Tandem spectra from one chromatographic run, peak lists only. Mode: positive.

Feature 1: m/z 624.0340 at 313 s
mass	norm. int.
624.0325	37
622.0289	1000
558.0151	45
541.0087	18
540.0059	142
477.9891	68
475.9951	35
457.9839	21
455.9865	36
415.9731	22
413.9763	36
393.9724	37
351.9614	22
331.9544	24

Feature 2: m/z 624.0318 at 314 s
mass	norm. int.
624.0328	35
622.0284	1000
558.0153	49
541.0070	27
540.0057	156
477.9893	48
475.9937	39
455.9875	44
415.9714	24
413.9765	23
393.9707	42
351.9626	18
331.9536	22
289.9439	24

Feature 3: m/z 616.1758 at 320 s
mass	norm. int.
616.1752	1000
614.1723	102
559.1666	57
558.1659	156
557.1644	426
556.2053	29
556.1666	42
555.1605	61
516.3386	36
457.2319	42
439.2193	37
433.0529	30
253.0763	36
104.1089	30

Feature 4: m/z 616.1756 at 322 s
mass	norm. int.
616.1760	1000
614.1774	91
559.1711	29
558.1658	148
557.2435	32
557.1627	405
555.1726	29
499.1506	28
498.1476	29
457.2304	27
450.1531	24
439.2233	37
337.2750	27
104.1066	29

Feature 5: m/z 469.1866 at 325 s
mass	norm. int.
469.1886	1000
368.1461	58
342.0800	58
332.1098	57
313.1653	53
270.9762	57
270.1654	64
268.1387	54
241.1285	57
229.0273	62
195.1087	57
171.0535	91
169.0221	54
123.0393	76

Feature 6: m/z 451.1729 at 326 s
mass	norm. int.
451.1728	1000
433.2348	57
314.9992	56
312.2577	106
311.2590	136
306.0289	59
295.1977	73
274.7918	62
247.1241	62
216.0614	72
190.9745	55
165.0310	54
162.0318	69
121.1031	54

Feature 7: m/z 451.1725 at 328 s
mass	norm. int.
451.1726	1000
385.2084	81
379.0226	88
362.8111	84
331.2339	95
311.2555	119
295.1909	134
236.0778	84
210.1882	91
169.0301	88
155.0083	96
137.0554	88
112.9967	88
111.1177	80

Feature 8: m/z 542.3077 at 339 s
mass	norm. int.
542.3080	126
503.3210	62
502.3148	78
485.2426	48
484.2398	334
483.2375	1000
473.1873	45
439.2145	41
338.2726	54
337.2657	198
337.1950	47
184.0698	226
146.9789	165
104.1044	278

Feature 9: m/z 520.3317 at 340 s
mass	norm. int.
520.3287	122
503.3198	11
502.3180	39
337.2665	30
258.1057	25
185.0733	65
184.0715	1000
166.0597	20
124.9975	86
105.1083	11
104.1053	234

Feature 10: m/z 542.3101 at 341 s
mass	norm. int.
542.3094	165
503.3212	42
502.3166	49
485.2422	46
484.2405	231
483.2379	1000
473.1886	40
337.2682	137
337.1956	52
240.0951	33
184.0697	108
162.9433	48
146.9792	155
104.1047	302

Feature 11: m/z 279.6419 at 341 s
mass	norm. int.
210.9643	327
198.9634	143
192.9539	199
184.0693	1000
180.9546	324
172.9472	130
162.9438	584
154.9401	145
136.9291	348
130.9989	144
124.9965	315
118.9168	211
112.9877	566
104.1051	400

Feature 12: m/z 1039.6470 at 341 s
mass	norm. int.
1039.6469	104
623.4225	27
542.3088	28
534.3386	14
522.3320	44
521.3307	309
520.3277	1000
503.3213	14
502.3174	62
483.2377	11
258.1059	16
185.0746	17
184.0706	221
104.1045	167

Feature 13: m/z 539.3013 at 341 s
mass	norm. int.
539.2996	57
509.7644	55
502.3160	133
484.2400	116
483.2366	1000
473.1841	111
337.2668	193
337.1975	81
319.1902	75
240.0950	52
184.0696	142
146.9781	228
105.1090	58
104.1047	611

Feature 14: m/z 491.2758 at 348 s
mass	norm. int.
426.1436	174
338.2785	299
337.2722	961
294.0920	163
263.2358	305
184.0720	556
155.0110	1000
147.1262	190
137.0114	177
133.0634	222
111.0778	270
109.1004	370
98.9837	342
95.0847	174

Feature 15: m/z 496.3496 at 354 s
mass	norm. int.
496.3462	285
479.3362	30
478.3332	146
419.2587	18
314.2797	27
313.2769	155
258.1133	80
186.0799	24
185.0792	182
184.0787	1000
166.0651	68
125.0018	217
105.1112	26
104.1089	455

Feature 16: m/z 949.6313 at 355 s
mass	norm. int.
498.3505	32
497.3467	233
496.3433	1000
479.3342	12
478.3311	29
185.0788	22
184.0756	206
104.1077	81

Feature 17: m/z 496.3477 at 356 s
mass	norm. int.
496.3447	312
479.3347	41
478.3322	199
419.2580	29
314.2791	41
313.2764	217
258.1124	107
186.0795	36
185.0786	239
184.0786	1000
166.0644	109
125.0015	278
105.1109	50
104.1090	495

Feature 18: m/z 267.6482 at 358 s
mass	norm. int.
210.9670	213
198.9682	225
192.9593	136
184.0745	1000
180.9600	250
162.9489	429
154.9423	260
136.9314	645
124.9996	250
118.9201	343
112.9892	308
105.0651	155
104.1074	355
98.9855	175

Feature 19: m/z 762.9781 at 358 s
mass	norm. int.
760.5864	72
519.3215	83
518.3151	259
516.3143	67
515.8173	79
515.3138	105
496.3412	94
479.3273	70
478.3343	63
459.2489	143
313.2765	80
185.0799	111
184.0737	1000
104.1075	364

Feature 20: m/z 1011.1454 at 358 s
mass	norm. int.
519.3244	296
518.3215	1000
515.8133	45
510.3458	70
497.3449	109
496.3387	415
461.2535	66
460.2515	62
459.2475	366
457.3131	45
184.0741	128
136.0798	47
104.1066	605
81.0286	47

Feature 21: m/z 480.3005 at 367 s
mass	norm. int.
341.2891	31
340.2862	187
339.2833	1000
309.2908	32
308.2895	177
265.2469	42
216.0589	31
184.0695	45
155.0076	42
149.1289	21
135.1138	25
109.0995	17
104.1053	32
95.0833	18

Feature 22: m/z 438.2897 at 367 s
mass	norm. int.
438.2885	88
421.2810	10
420.2785	53
365.2569	16
364.2541	55
285.2924	46
284.2896	227
268.2859	18
267.2827	198
266.2800	1000
155.0080	66
142.0244	10
98.9832	19

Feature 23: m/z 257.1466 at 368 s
mass	norm. int.
228.9759	180
210.9715	89
192.9531	209
190.9586	106
174.9420	170
172.9514	275
167.0717	103
162.9494	89
154.9378	404
145.0953	87
136.9289	1000
118.9179	472
102.9204	99
93.0690	119

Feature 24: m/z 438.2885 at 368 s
mass	norm. int.
438.2861	59
420.2746	38
364.2503	50
285.2908	40
284.2874	239
268.2834	15
267.2809	164
266.2782	1000
155.0066	61
142.0230	11
98.9812	13

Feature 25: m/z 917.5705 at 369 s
mass	norm. int.
481.2973	220
480.2949	940
463.2882	54
462.2839	254
439.2870	137
438.2852	550
420.2737	89
419.2436	79
340.2831	234
339.2804	1000
308.2865	70
284.2870	90
266.2773	139
216.0572	54

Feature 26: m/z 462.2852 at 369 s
mass	norm. int.
460.2644	105
418.2320	358
417.2242	1000
400.2266	66
399.2168	97
337.2586	92
335.1863	65
266.2689	94
194.9966	66
176.9876	295
149.0919	96
146.0151	62
145.9934	102
119.0218	66

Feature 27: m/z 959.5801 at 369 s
mass	norm. int.
522.3381	40
482.3008	38
481.2978	206
480.2954	1000
463.2876	62
462.2847	238
419.2430	69
341.2860	19
340.2831	168
339.2805	765
308.2858	48
265.2449	18
216.0574	47
155.0062	18

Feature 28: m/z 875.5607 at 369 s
mass	norm. int.
440.2866	68
439.2876	245
438.2856	1000
421.2785	46
420.2738	172
395.2427	24
364.2496	99
297.2752	20
285.2895	46
284.2862	210
267.2796	74
266.2766	300
198.0475	35
155.0059	45

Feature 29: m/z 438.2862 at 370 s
mass	norm. int.
438.2829	61
420.2732	34
364.2487	46
285.2889	38
284.2863	218
268.2813	21
267.2795	162
266.2770	1000
155.0063	59
98.9811	20

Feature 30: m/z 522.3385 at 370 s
mass	norm. int.
522.3375	117
504.3268	32
339.2783	34
258.1026	24
185.0710	51
184.0686	1000
166.0578	18
124.9959	65
104.1036	175

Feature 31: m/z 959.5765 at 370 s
mass	norm. int.
523.3406	92
522.3366	290
482.2969	39
481.2954	219
480.2927	1000
463.2865	70
462.2827	236
419.2411	73
340.2822	187
339.2789	872
308.2856	68
216.0577	52
184.0673	61
104.1030	41

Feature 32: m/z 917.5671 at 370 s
mass	norm. int.
481.2950	182
480.2920	692
463.2840	69
462.2823	214
439.2863	130
438.2833	552
420.2697	86
419.2426	83
340.2821	219
339.2781	1000
308.2865	58
284.2849	102
266.2761	169
155.0053	70

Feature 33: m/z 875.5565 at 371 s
mass	norm. int.
545.3140	72
522.3324	85
440.2897	113
439.2835	107
438.2824	1000
421.2728	50
420.2738	238
339.2721	63
284.2859	193
267.2766	130
266.2754	317
184.0680	54
155.0040	191
104.1007	49

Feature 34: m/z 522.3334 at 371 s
mass	norm. int.
522.3311	182
505.3209	13
504.3200	47
340.2764	11
339.2730	47
258.0980	31
186.0691	11
185.0684	72
184.0668	1000
166.0554	25
124.9942	91
105.1048	13
104.1025	286

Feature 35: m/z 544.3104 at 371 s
mass	norm. int.
544.3092	192
541.7976	19
505.3258	19
504.3207	35
487.2487	47
486.2427	289
485.2402	1000
441.2167	33
340.2790	48
339.2730	195
184.0657	60
176.9832	27
146.9746	227
104.1020	251

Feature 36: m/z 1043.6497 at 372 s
mass	norm. int.
1043.6494	120
625.4238	10
524.3345	41
523.3329	253
522.3303	1000
505.3226	11
504.3186	45
185.0683	11
184.0655	219
104.1019	118

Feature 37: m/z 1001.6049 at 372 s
mass	norm. int.
544.3130	15
524.3343	52
523.3324	277
522.3300	1000
505.3219	17
504.3164	54
482.3301	13
481.3231	24
480.3210	91
185.0688	25
184.0653	182
104.1019	121

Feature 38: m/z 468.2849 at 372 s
mass	norm. int.
329.2752	35
328.2766	240
327.2737	1000
297.2833	44
296.2797	197
245.9119	34
234.0203	70
215.1956	38
198.0470	50
184.0635	47
173.0145	52
155.0021	46
111.1101	33
77.9078	33

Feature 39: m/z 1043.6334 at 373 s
mass	norm. int.
1043.6320	96
625.4119	13
536.3349	12
524.3256	45
523.3240	269
522.3221	1000
505.3143	11
504.3106	48
185.0652	13
184.0627	246
104.1005	148

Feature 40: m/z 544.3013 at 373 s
mass	norm. int.
544.3005	171
505.3138	24
504.3107	46
487.2356	38
486.2349	256
485.2318	1000
475.1793	23
441.2085	23
340.2704	40
339.2660	167
184.0616	41
146.9726	202
105.1033	29
104.1002	289

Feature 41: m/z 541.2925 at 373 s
mass	norm. int.
541.2864	46
505.3143	31
504.3104	113
486.2339	151
485.2310	1000
475.1802	67
441.2088	27
339.2671	227
339.1993	35
184.0617	80
176.9802	29
162.9380	35
146.9725	204
104.1000	431

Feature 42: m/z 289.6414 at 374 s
mass	norm. int.
257.9927	248
255.9877	457
240.0817	215
237.9766	411
223.9827	280
216.9259	213
199.9258	397
196.9175	290
184.0618	1000
181.0138	259
170.9038	274
138.9703	249
124.9933	357
104.0994	346

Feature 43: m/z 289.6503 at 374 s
mass	norm. int.
268.9992	247
261.0000	184
259.9983	184
258.0012	186
237.9838	368
224.9506	195
214.9580	184
214.9307	281
209.9271	254
184.0666	1000
181.0202	188
136.9239	224
124.9952	254
116.9785	218

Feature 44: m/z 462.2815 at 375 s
mass	norm. int.
446.2925	102
424.2640	92
417.2285	86
399.2228	86
390.2570	149
310.2997	138
293.3026	241
292.2883	1000
184.0698	122
167.0360	179
154.9350	96
121.0989	90
110.1020	107
109.0948	96

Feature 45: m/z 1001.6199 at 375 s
mass	norm. int.
524.3400	35
524.2544	21
523.3408	345
522.3363	1000
505.3326	22
504.3256	59
485.2379	19
480.3285	27
463.1975	16
339.2766	19
185.0716	25
184.0673	258
105.1054	17
104.1037	108

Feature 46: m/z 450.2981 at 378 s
mass	norm. int.
378.2838	115
338.2744	261
337.2752	574
299.3204	118
280.3001	350
236.2091	124
187.0391	118
185.0818	126
170.0234	157
169.0262	1000
133.0651	182
114.0918	185
113.0007	579
93.0709	114

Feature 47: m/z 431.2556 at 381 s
mass	norm. int.
372.1581	73
341.2462	72
245.2342	84
205.9649	73
191.1448	235
175.0148	84
170.0294	234
169.0267	1000
155.0073	78
133.0686	119
124.0522	91
119.0846	117
112.9998	639
107.0916	72

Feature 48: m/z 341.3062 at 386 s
mass	norm. int.
335.0054	513
316.9969	275
307.3138	156
307.1605	146
298.9862	187
210.9668	256
173.0052	148
172.9525	194
159.0000	189
140.9244	266
136.9301	1000
128.9842	145
118.9222	207
105.0305	139

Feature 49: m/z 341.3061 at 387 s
mass	norm. int.
335.0080	323
316.9953	550
262.9662	237
257.0573	164
246.9896	152
219.0147	220
210.9682	328
208.0325	143
192.9713	174
192.9524	210
154.9420	404
136.9308	1000
135.1192	137
105.0354	182

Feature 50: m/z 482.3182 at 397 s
mass	norm. int.
343.3089	32
342.3040	231
341.3009	1000
340.2867	34
339.2858	62
313.2691	147
311.3175	31
310.3049	106
303.2883	44
285.2756	57
267.2654	36
169.0245	120
112.9989	48
109.0993	32

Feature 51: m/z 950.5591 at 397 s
mass	norm. int.
527.3093	97
526.3067	289
509.2983	58
508.2957	170
422.2688	80
421.2659	322
354.2963	90
343.3088	36
342.3042	220
341.3012	1000
260.0502	49
173.0187	51
155.0089	133
106.0487	71

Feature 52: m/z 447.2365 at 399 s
mass	norm. int.
447.2372	1000
445.2395	53
429.2294	56
415.2097	75
353.2558	85
337.2662	42
314.2677	81
313.2656	371
224.9872	39
211.0203	42
209.0114	178
191.1370	54
134.9773	260
112.9950	44

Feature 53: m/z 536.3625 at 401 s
mass	norm. int.
536.3646	195
519.3600	95
480.2257	48
479.2244	49
445.1923	50
344.0892	54
341.3002	66
258.1083	54
185.0766	61
184.0711	1000
173.0776	85
163.0127	54
104.1049	273
98.9827	51

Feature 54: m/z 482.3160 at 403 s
mass	norm. int.
343.3053	23
342.3020	183
341.2996	1000
311.3080	27
310.3051	144
285.2743	12
267.2638	20
216.0601	21
198.0494	15
173.0181	20
155.0085	45
142.0219	16
109.1003	13
98.9817	17

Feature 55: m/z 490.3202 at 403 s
mass	norm. int.
490.3199	233
472.3020	91
417.2842	78
416.2863	149
338.3322	81
337.3206	147
336.3198	466
320.3151	87
319.3140	257
318.3086	1000
208.2038	91
184.0718	80
155.0076	169
109.1011	113

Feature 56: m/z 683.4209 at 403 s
mass	norm. int.
683.4206	1000
622.0211	23
548.8647	12
532.2100	14
292.2348	24
253.1446	12
211.1366	11
200.0965	19
185.0813	16
184.0714	31
178.1462	12
151.0727	16
140.0668	18
111.0403	13

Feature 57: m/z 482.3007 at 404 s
mass	norm. int.
343.2917	31
342.2894	281
341.2877	1000
311.2961	44
310.2936	215
285.2626	14
267.2537	20
216.0509	22
198.0421	13
173.0112	28
155.0022	59
109.0949	13
98.9784	29
95.0798	14

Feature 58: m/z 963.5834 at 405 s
mass	norm. int.
484.3010	35
483.2998	253
482.2975	1000
465.2893	57
464.2865	239
422.2497	15
421.2475	72
343.2924	22
342.2893	190
341.2863	917
310.2924	51
216.0513	46
198.0415	17
155.0022	16

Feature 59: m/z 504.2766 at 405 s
mass	norm. int.
504.2741	100
478.2061	47
477.2009	88
463.2414	72
462.2397	247
461.2367	1000
443.2278	167
381.2744	48
342.2881	113
341.2856	380
308.9262	71
290.9153	56
194.9925	142
120.9594	67

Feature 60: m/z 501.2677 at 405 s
mass	norm. int.
495.2105	151
478.2026	84
477.1999	408
462.2397	98
461.2363	1000
459.1906	117
443.2254	145
364.9500	136
342.2863	97
341.2852	630
308.9271	173
290.9184	141
194.9910	132
192.9475	87

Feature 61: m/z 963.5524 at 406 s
mass	norm. int.
484.2841	45
483.2831	286
482.2811	875
465.2735	73
464.2707	339
422.2352	23
421.2319	104
343.2785	24
342.2776	246
341.2754	1000
310.2821	74
216.0440	60
198.0352	18
154.9963	21

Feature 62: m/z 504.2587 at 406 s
mass	norm. int.
504.2567	112
477.1834	98
462.2227	225
461.2206	1000
443.2099	123
381.2621	62
342.2767	104
341.2739	477
308.9151	90
290.9057	61
210.9489	56
194.9851	191
176.9762	67
120.9550	89

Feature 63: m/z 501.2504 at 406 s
mass	norm. int.
478.1896	114
477.1840	329
462.2241	89
461.2203	1000
459.1759	96
443.2106	175
364.9374	107
341.2732	550
308.9161	293
290.9075	124
210.9491	117
194.9850	197
192.9395	115
136.9190	131

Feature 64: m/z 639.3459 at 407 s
mass	norm. int.
639.3470	1000
553.2425	15
525.1452	6
513.2199	10
495.1947	7
341.2655	6
310.1626	8
291.2066	7
214.0920	8
186.0684	7
185.0597	15
184.0564	169
127.1008	6
122.0627	6

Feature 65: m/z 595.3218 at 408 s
mass	norm. int.
595.3215	1000
576.4407	6
510.2286	10
509.2204	29
362.0977	6
331.1404	10
317.0854	7
301.1105	10
215.0661	6
200.0828	6
186.0671	8
184.0568	9
156.0587	6
95.0530	6

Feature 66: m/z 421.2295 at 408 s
mass	norm. int.
419.2341	1000
342.1748	64
293.1051	65
210.9476	73
184.0565	249
181.0083	62
169.0101	97
162.9268	79
161.8184	67
161.0103	66
155.0526	64
132.0367	71
112.9864	116
104.0952	99

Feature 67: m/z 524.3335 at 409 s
mass	norm. int.
524.3306	293
507.3227	28
506.3193	103
447.2507	13
342.2802	22
341.2783	97
258.0903	61
186.0634	16
185.0628	125
184.0618	1000
166.0499	42
124.9906	154
105.1020	23
104.0995	372

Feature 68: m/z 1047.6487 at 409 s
mass	norm. int.
1047.6484	135
627.4183	14
538.3430	13
526.3339	50
525.3321	269
524.3304	1000
507.3213	13
506.3191	45
185.0632	11
184.0598	249
104.0989	105

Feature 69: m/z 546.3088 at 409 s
mass	norm. int.
546.3070	159
506.3181	28
489.2441	42
488.2431	242
487.2397	1000
443.2158	28
342.2801	51
341.2771	165
291.2068	35
247.1875	22
184.0598	30
176.9783	19
146.9700	219
104.0986	258

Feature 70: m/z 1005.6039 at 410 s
mass	norm. int.
526.3329	44
525.3310	268
524.3283	1000
507.3237	18
506.3185	54
341.2758	13
184.0591	175
104.0984	78

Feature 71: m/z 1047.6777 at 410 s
mass	norm. int.
1047.6750	123
627.4341	13
538.3559	14
526.3473	48
525.3459	328
524.3443	1000
507.3355	14
506.3337	54
185.0672	15
184.0648	261
104.1019	138

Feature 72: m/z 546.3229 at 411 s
mass	norm. int.
546.3237	183
506.3293	31
489.2598	52
488.2556	260
487.2529	1000
342.2888	39
341.2862	238
291.2152	57
247.1924	34
184.0630	33
165.0838	38
146.9743	222
133.0785	24
104.1013	320

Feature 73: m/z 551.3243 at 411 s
mass	norm. int.
551.3253	1000
524.3413	30
506.3315	27
489.2572	16
465.2201	24
380.2949	21
368.3033	64
367.3000	178
293.2677	17
281.9927	16
184.0640	117
173.0128	31
155.0028	39
104.1014	30

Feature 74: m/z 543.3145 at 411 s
mass	norm. int.
507.3346	43
506.3328	87
488.2558	116
487.2520	1000
342.2904	35
341.2859	257
291.2159	79
247.1930	72
184.0646	71
177.1035	51
146.9745	216
133.0805	37
121.0586	38
104.1014	430

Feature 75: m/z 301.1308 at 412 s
mass	norm. int.
301.1329	296
228.9682	416
210.9615	367
184.0666	1000
180.9510	646
172.9456	399
162.9409	998
158.0317	281
136.9258	470
130.9939	416
124.9943	419
118.9160	547
112.9863	530
104.1021	330

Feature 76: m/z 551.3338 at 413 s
mass	norm. int.
551.3333	1000
465.2291	9
447.2716	11
425.1977	9
380.3010	19
368.3092	38
367.3061	157
293.2721	12
186.0798	9
184.0666	33
173.0144	30
156.0700	9
155.0052	40
98.9796	12

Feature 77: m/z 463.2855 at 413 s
mass	norm. int.
463.2855	1000
448.2971	11
378.1790	12
377.1814	29
338.1512	9
337.1498	33
312.3145	29
295.3094	9
294.3032	144
215.0799	10
199.0854	16
186.0799	31
156.0702	20
111.0363	15

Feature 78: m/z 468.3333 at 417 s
mass	norm. int.
465.2967	159
340.2867	202
339.2814	1000
313.3191	128
312.3153	206
295.3143	158
294.3086	840
187.0325	129
173.0186	83
169.0225	778
155.0073	133
135.1124	114
112.9967	525
98.9812	165

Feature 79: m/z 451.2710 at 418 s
mass	norm. int.
340.2848	173
339.2819	932
265.2475	42
247.2358	34
187.0330	71
170.0268	27
169.0227	1000
149.1294	38
135.1135	65
123.1140	28
121.0983	51
112.9973	624
109.0981	38
95.0833	42

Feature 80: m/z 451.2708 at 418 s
mass	norm. int.
341.2890	42
340.2842	201
339.2819	878
265.2459	54
247.2355	35
187.0334	79
170.0264	63
169.0227	1000
149.1290	43
135.1136	43
121.0987	49
112.9973	674
109.0989	34
95.0831	28

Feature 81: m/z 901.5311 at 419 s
mass	norm. int.
508.3290	22
435.2621	22
434.2630	54
433.2604	236
367.3117	25
341.2883	23
340.2842	154
339.2819	824
265.2474	50
247.2357	17
187.0329	140
170.0265	65
169.0226	1000
112.9969	152

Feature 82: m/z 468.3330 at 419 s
mass	norm. int.
466.3123	152
448.3143	116
392.2862	117
340.2820	328
339.2822	1000
336.9669	109
312.3175	303
295.3104	278
294.3084	860
206.9687	91
187.0308	147
169.0221	707
168.9528	97
112.9972	390

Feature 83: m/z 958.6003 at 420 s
mass	norm. int.
510.3864	57
509.3336	228
508.3325	778
507.1951	143
491.3297	108
490.3213	346
489.1868	137
447.2831	118
368.3180	326
367.3159	1000
341.2994	64
339.2857	65
336.3215	92
216.0606	142

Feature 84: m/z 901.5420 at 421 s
mass	norm. int.
466.3203	33
434.2667	102
433.2654	231
341.2902	61
340.2885	231
339.2856	889
265.2532	73
205.1924	37
187.0345	125
184.0716	53
171.0298	35
170.0279	107
169.0245	1000
112.9980	145

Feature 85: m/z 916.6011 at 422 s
mass	norm. int.
468.3336	47
467.3809	19
467.3320	269
466.3290	1000
449.3230	58
448.3177	137
392.2908	41
313.3282	41
312.3261	172
295.3195	63
294.3155	242
198.0528	34
155.0129	53
142.0257	18

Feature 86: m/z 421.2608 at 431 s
mass	norm. int.
419.2672	500
357.2241	122
345.1556	49
340.2126	55
206.0994	53
191.1044	50
170.0282	60
169.0217	1000
155.0075	163
147.1178	52
139.0119	58
133.0605	99
112.9969	488
109.0980	57

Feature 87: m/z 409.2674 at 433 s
mass	norm. int.
251.1174	34
210.9681	47
184.0740	72
181.0301	36
170.0285	168
169.2054	38
169.0253	661
139.0147	53
137.0007	34
133.0643	38
131.0072	37
118.0828	33
112.9988	1000
105.0886	35

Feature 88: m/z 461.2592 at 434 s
mass	norm. int.
461.2603	1000
429.2341	216
387.1935	134
366.1474	140
331.1273	246
327.2855	524
308.9579	134
297.1519	136
294.3454	132
266.9286	157
259.8126	129
209.0109	213
134.9784	366
112.9979	164

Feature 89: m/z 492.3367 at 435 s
mass	norm. int.
492.3364	146
475.3300	43
474.3275	93
447.2112	33
418.3004	115
355.3143	59
339.3431	140
338.3362	422
322.3342	42
321.3292	275
320.3270	1000
155.0079	98
107.0819	30
98.9850	37

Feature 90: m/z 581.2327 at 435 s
mass	norm. int.
581.2311	1000
526.1747	108
525.1712	384
439.3342	134
394.0825	119
393.0786	672
346.1725	225
260.1589	345
231.0749	183
219.1712	111
193.1193	122
163.1068	111
159.0798	103
147.1122	101

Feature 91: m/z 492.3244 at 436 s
mass	norm. int.
492.3201	146
475.3143	20
474.3119	69
419.2932	44
418.2914	85
339.3316	91
338.3269	307
322.3252	39
321.3216	308
320.3185	1000
184.0674	22
155.0040	134
109.0962	30
98.9799	47

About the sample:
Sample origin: Homo sapiens
Instrument: maXis
Method: organic extract, maXis
Material: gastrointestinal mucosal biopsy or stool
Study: Human dataset
